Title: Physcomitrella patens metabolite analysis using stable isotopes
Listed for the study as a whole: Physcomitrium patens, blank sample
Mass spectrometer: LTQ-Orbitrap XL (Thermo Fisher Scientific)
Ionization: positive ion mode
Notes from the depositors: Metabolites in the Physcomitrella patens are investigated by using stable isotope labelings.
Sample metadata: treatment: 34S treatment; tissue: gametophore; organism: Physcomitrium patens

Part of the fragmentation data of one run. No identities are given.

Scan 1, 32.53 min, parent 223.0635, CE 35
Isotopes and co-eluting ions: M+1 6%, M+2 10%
183.034 4
207.064 100
208.139 19
209.105 8

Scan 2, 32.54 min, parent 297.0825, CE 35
281.059 100

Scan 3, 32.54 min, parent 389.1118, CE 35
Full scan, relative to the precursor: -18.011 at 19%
149.118 14
223.218 9
281.212 4
296.917 100
312.842 3
325.311 5
326.273 2
330.221 2
343.005 5
370.903 19
371.900 2

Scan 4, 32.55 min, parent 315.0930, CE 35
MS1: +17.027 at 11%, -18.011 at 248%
121.097 3
169.145 5
175.070 3
223.101 5
227.079 5
239.244 2
243.114 7
252.059 5
253.178 3
255.226 3
258.255 3
269.293 9
270.072 4
273.163 4
274.081 29
279.058 5
286.935 3
289.272 5
295.061 3
296.981 100

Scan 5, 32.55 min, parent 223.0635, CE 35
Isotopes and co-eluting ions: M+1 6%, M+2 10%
183.079 14
208.065 100
210.114 8

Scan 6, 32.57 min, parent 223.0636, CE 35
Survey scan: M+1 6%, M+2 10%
183.112 3
207.069 100
208.044 19
209.087 9

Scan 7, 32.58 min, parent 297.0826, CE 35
281.115 100

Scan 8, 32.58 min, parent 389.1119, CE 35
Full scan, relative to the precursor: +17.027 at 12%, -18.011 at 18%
133.108 4
149.131 10
166.970 8
223.066 6
297.005 100
325.368 4
326.228 3
330.365 3
343.077 6
352.749 4
371.146 20

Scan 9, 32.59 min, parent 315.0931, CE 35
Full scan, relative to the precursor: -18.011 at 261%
161.089 7
163.143 3
219.091 7
223.129 10
227.207 3
251.158 4
252.017 7
255.254 3
257.129 11
267.215 9
269.106 7
270.163 4
272.997 13
273.911 29
279.205 13
283.224 4
284.907 6
287.206 7
291.980 3
294.933 4
297.243 100
298.306 4

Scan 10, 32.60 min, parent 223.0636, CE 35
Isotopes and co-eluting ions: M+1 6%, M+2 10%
183.041 15
207.984 100
210.059 9

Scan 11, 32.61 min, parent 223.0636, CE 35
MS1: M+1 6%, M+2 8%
182.953 4
207.065 100
208.111 20
209.094 9

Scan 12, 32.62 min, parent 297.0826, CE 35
281.089 100

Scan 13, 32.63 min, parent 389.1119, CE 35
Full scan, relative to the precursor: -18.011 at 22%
133.025 2
149.099 7
166.935 7
223.222 6
281.043 5
297.048 100
325.152 5
326.241 3
330.224 3
343.004 2
353.050 3
371.098 23

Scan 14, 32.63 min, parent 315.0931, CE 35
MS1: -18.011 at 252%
119.047 3
206.143 3
215.219 5
223.174 13
224.156 3
239.076 7
240.135 4
251.139 3
252.145 6
267.216 5
269.130 21
270.262 8
273.276 13
273.996 16
279.275 13
281.199 3
286.295 4
287.179 4
291.799 9
293.944 6
297.184 100
302.827 7

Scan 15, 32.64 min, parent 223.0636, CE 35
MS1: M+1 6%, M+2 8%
183.073 14
207.259 9
208.105 100
210.095 11

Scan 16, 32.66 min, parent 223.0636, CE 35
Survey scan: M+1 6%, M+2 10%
182.990 4
207.051 100
208.133 21
209.105 9

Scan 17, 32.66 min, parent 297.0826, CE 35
279.247 2
281.106 100

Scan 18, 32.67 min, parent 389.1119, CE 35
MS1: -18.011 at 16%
133.076 3
149.170 10
166.944 5
223.220 4
281.173 4
297.056 100
325.279 4
326.104 4
343.273 2
344.154 2
353.141 3
370.889 20
371.669 3

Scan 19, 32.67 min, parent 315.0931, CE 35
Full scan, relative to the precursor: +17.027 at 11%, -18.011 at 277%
96.988 5
118.096 5
193.155 4
198.184 3
216.269 3
217.083 7
223.116 12
235.028 3
250.784 3
255.100 9
267.020 8
269.102 18
270.310 3
273.113 9
273.925 33
279.025 11
286.124 4
291.763 4
297.112 100
298.936 5
304.073 3
305.900 3

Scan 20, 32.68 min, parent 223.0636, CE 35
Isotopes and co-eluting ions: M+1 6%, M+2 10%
183.059 15
207.075 7
208.082 100
210.114 9

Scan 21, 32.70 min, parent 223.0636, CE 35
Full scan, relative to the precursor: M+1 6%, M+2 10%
182.998 4
207.084 100
208.091 19
209.084 10
210.061 2

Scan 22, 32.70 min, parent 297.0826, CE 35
279.216 2
281.111 100

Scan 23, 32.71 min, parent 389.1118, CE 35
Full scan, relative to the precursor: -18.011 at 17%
133.082 4
149.169 14
167.035 10
223.162 8
269.310 3
281.208 6
296.346 6
297.024 100
325.039 4
343.006 3
347.821 5
352.676 2
371.091 21

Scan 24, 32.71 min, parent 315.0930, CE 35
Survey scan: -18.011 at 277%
97.028 3
161.002 2
184.841 3
223.077 7
239.190 4
252.310 10
269.021 11
270.115 9
271.127 2
273.111 10
273.979 22
287.201 10
294.087 3
297.008 100
298.118 7
299.214 3
300.872 4
306.148 5

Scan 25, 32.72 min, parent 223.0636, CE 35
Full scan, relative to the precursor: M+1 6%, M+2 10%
183.061 16
206.990 6
208.076 100
210.018 8

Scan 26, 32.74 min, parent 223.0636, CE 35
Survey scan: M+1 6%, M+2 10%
183.020 3
207.076 100
208.113 21
209.091 9

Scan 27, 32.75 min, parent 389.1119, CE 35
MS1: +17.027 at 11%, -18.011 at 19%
133.089 2
149.161 11
166.896 8
223.007 8
281.169 6
296.862 100
325.231 4
343.162 3
347.917 4
352.840 4
371.126 21

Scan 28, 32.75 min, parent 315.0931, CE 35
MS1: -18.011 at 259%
124.096 2
223.169 12
228.980 3
250.881 5
252.231 11
257.236 2
266.134 3
269.067 11
270.170 7
273.762 23
279.110 12
287.325 6
292.063 3
297.098 100
298.332 4
298.964 6

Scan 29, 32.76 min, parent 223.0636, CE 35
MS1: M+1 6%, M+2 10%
182.997 15
208.010 100
210.111 9

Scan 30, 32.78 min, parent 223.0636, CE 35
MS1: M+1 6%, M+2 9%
183.060 3
207.091 100
208.092 19
209.017 11

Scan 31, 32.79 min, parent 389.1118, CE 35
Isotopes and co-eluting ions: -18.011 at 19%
149.193 8
166.919 10
223.121 7
296.962 100
326.210 3
344.134 2
353.035 2
370.928 27

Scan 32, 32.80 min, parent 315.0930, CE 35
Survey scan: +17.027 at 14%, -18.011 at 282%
176.217 5
223.103 19
234.100 4
245.264 3
251.053 8
257.045 2
270.129 14
271.011 2
273.792 22
279.181 4
283.306 6
287.305 7
291.742 3
294.861 15
296.835 100
297.872 8
299.145 6

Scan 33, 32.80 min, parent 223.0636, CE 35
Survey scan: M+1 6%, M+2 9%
183.034 17
207.232 8
208.107 100
210.026 10

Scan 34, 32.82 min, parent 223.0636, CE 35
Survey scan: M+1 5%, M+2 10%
182.993 4
207.081 100
208.091 19
209.056 10

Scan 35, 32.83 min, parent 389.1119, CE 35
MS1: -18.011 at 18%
133.076 3
149.139 9
166.842 8
222.966 6
296.972 100
325.147 4
326.163 3
344.108 2
370.886 21
372.197 4
379.721 2

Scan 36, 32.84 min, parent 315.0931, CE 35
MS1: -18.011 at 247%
205.227 6
223.086 6
243.205 3
251.266 2
255.096 3
256.955 5
268.861 10
269.928 7
273.047 3
273.999 20
279.309 5
281.010 2
287.251 7
291.883 6
296.985 100
298.955 3
305.914 6

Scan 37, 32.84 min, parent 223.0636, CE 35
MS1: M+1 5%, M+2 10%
183.023 18
207.193 7
208.105 100
210.030 7

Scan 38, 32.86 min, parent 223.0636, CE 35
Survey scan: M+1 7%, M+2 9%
183.078 4
207.092 100
208.085 19
209.039 9
210.079 2

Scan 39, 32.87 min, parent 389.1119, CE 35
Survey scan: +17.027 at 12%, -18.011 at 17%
149.188 13
167.039 5
223.153 6
281.268 2
296.926 100
325.210 4
326.394 2
344.227 3
347.955 2
370.999 17
371.902 2

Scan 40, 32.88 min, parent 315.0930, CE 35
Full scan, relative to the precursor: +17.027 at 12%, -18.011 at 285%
189.148 2
217.247 2
222.876 11
225.224 5
237.125 3
239.302 4
242.857 4
250.952 4
255.100 3
257.095 14
259.236 4
269.114 21
270.233 11
273.785 44
279.130 6
282.332 2
283.166 7
287.174 10
291.747 7
297.157 100
298.181 8
299.041 13

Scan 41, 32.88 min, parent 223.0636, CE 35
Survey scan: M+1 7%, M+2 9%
182.992 17
207.028 6
208.080 100
210.170 8

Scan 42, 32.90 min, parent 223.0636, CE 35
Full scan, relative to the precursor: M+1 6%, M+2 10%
182.968 3
207.019 100
208.094 19
209.069 9

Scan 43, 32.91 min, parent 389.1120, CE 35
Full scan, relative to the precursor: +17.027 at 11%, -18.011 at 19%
132.983 2
149.113 11
166.870 8
223.188 5
296.981 100
318.116 2
325.137 7
343.070 8
344.063 2
347.863 4
371.047 16

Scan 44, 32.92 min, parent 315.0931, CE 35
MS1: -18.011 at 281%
123.118 2
200.923 3
213.115 4
223.153 8
227.275 8
250.281 3
251.274 3
257.090 4
259.311 4
269.144 8
270.087 9
271.220 4
273.765 38
279.225 3
283.145 4
287.135 6
297.013 100
298.192 3
299.184 4

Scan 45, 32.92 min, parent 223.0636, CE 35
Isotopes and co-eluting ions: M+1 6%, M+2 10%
183.056 14
207.024 5
208.075 100
210.009 9

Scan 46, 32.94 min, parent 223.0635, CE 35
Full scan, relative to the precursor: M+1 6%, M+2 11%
182.924 3
207.047 100
208.099 20
209.065 8

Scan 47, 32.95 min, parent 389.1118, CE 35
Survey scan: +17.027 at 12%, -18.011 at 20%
133.097 3
149.179 12
166.823 5
222.947 6
281.102 2
296.922 100
325.016 5
326.218 4
342.944 4
344.167 3
347.821 2
353.056 3
370.971 23

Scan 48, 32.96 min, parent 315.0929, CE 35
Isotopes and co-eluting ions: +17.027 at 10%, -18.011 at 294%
198.129 2
255.232 5
259.181 6
269.241 11
270.267 4
271.067 2
274.028 36
279.108 4
287.310 8
296.989 100
299.842 3
303.016 2

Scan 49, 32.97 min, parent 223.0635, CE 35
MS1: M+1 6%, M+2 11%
182.955 17
207.044 7
208.080 100
210.078 9

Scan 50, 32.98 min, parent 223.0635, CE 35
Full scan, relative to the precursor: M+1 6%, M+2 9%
183.017 3
207.120 100
208.102 18
209.039 9

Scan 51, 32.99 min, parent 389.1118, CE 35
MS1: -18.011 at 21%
133.124 2
149.107 10
166.847 7
223.101 5
281.082 5
297.078 100
325.201 4
326.171 2
347.738 5
352.728 3
371.086 22
372.121 4

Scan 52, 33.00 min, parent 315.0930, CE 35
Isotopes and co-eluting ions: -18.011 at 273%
161.142 3
169.178 2
179.197 2
222.795 10
243.089 3
268.837 12
273.799 23
279.081 10
283.058 3
287.342 6
288.966 3
291.827 4
296.291 4
297.129 100
299.202 4
305.697 3

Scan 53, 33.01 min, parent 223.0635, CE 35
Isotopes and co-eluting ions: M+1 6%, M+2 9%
183.008 15
207.136 7
208.093 100
210.107 7

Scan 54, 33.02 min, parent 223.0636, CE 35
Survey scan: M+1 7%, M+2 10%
183.113 4
207.110 100
208.118 19
209.044 8
210.056 2

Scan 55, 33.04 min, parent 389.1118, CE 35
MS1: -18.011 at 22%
149.062 9
166.954 11
223.265 8
281.083 6
296.995 100
308.196 3
313.302 3
324.653 2
325.374 3
342.964 5
350.935 2
353.022 3
370.290 4
371.157 16

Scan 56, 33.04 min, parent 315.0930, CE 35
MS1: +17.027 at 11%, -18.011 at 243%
109.135 3
136.982 2
162.996 3
217.085 4
223.237 8
235.224 2
243.174 3
250.804 9
252.033 3
253.096 3
257.060 5
269.138 20
270.326 15
274.030 25
279.115 11
285.118 7
285.944 5
287.148 10
297.082 100
300.756 3
303.980 8
307.254 2

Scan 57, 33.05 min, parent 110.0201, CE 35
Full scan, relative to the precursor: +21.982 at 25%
69.101 1
82.921 1
104.953 1
110.021 100

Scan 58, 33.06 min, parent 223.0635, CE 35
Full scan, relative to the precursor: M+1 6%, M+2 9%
182.971 3
207.059 100
208.050 21
209.095 9

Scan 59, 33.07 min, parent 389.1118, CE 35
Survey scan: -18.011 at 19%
149.095 13
166.912 5
223.182 4
281.265 4
296.906 100
324.827 3
347.823 3
370.990 25

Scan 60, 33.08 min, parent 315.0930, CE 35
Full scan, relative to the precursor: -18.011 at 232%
174.225 2
197.152 3
223.189 16
227.047 3
256.876 5
258.174 2
268.968 13
273.058 5
273.961 11
279.188 10
282.217 2
286.066 2
286.950 6
296.341 14
296.993 100
297.833 6
299.203 2

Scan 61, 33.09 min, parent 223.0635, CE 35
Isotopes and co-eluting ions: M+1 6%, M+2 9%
182.988 14
208.036 100
210.045 10

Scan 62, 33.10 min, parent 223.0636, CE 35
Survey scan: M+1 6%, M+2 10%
183.035 4
207.099 100
208.106 19
209.063 11

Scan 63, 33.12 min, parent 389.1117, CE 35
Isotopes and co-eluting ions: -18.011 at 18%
133.100 3
149.080 11
166.871 9
223.080 7
281.193 3
296.889 100
325.112 3
325.956 2
342.883 3
344.042 3
347.940 3
353.235 3
371.230 16
